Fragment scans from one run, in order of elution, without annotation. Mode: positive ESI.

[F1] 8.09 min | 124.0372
124.038 = 100%
101.040 = 10%
84.048 = 11%
83.056 = 11%

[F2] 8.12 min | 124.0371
124.034 = 100%
122.093 = 29%
107.061 = 24%
96.046 = 24%
84.045 = 32%
83.060 = 65%

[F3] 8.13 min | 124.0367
124.039 = 100%
83.060 = 19%

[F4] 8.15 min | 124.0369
124.038 = 100%
107.063 = 8%
95.085 = 14%
84.065 = 9%
83.060 = 17%

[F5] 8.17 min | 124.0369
124.037 = 100%
84.044 = 7%
83.060 = 12%

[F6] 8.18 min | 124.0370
124.039 = 100%
83.065 = 47%

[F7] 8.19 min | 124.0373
124.036 = 100%
97.010 = 10%
96.046 = 7%
84.062 = 5%
83.061 = 28%

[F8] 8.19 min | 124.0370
124.038 = 100%
84.080 = 5%
83.061 = 12%

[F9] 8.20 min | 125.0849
125.085 = 100%
115.955 = 8%
107.063 = 21%
97.074 = 9%
83.062 = 12%

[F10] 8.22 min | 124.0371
124.038 = 100%
84.079 = 12%
83.058 = 24%

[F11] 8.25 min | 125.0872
125.084 = 100%
108.058 = 6%
83.060 = 20%
83.010 = 5%

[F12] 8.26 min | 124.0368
124.040 = 100%
116.971 = 11%
83.060 = 11%

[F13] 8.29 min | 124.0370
124.087 = 100%
124.037 = 50%
123.883 = 2%
123.088 = 13%

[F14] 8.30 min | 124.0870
124.087 = 100%
83.060 = 2%

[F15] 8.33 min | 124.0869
124.087 = 100%
83.058 = 2%

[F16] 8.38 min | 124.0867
124.088 = 100%
83.061 = 3%

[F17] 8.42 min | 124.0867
124.087 = 100%
122.068 = 2%

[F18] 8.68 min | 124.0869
124.087 = 100%
83.059 = 3%

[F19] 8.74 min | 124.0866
124.087 = 100%
83.055 = 3%

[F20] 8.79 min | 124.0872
124.087 = 100%
83.062 = 3%
79.058 = 1%

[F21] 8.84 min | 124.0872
124.087 = 100%
83.060 = 10%

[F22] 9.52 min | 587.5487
587.551 = 100%
565.583 = 2%
546.947 = 2%
452.166 = 3%
385.150 = 3%
326.321 = 2%
326.179 = 2%
325.147 = 2%
285.137 = 2%
282.269 = 2%
281.304 = 3%
251.094 = 2%
235.210 = 4%
230.140 = 3%
225.079 = 3%
214.108 = 2%
207.071 = 3%
193.158 = 3%
181.080 = 2%
165.086 = 2%
137.035 = 3%
135.114 = 2%
125.096 = 2%
123.119 = 2%
123.042 = 3%
111.050 = 2%
101.071 = 2%
99.082 = 2%

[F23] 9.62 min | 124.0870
124.087 = 100%
124.037 = 12%
123.963 = 1%
123.081 = 2%

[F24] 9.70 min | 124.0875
124.087 = 100%
124.037 = 16%
123.108 = 2%
123.082 = 5%

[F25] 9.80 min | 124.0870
124.087 = 100%
83.059 = 2%

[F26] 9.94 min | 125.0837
125.082 = 100%
84.045 = 6%
83.064 = 17%

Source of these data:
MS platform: maXis
Sample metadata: run type: blank; method: reverse phase C18, ESI positive, maXis II
Dataset: twin study
Repository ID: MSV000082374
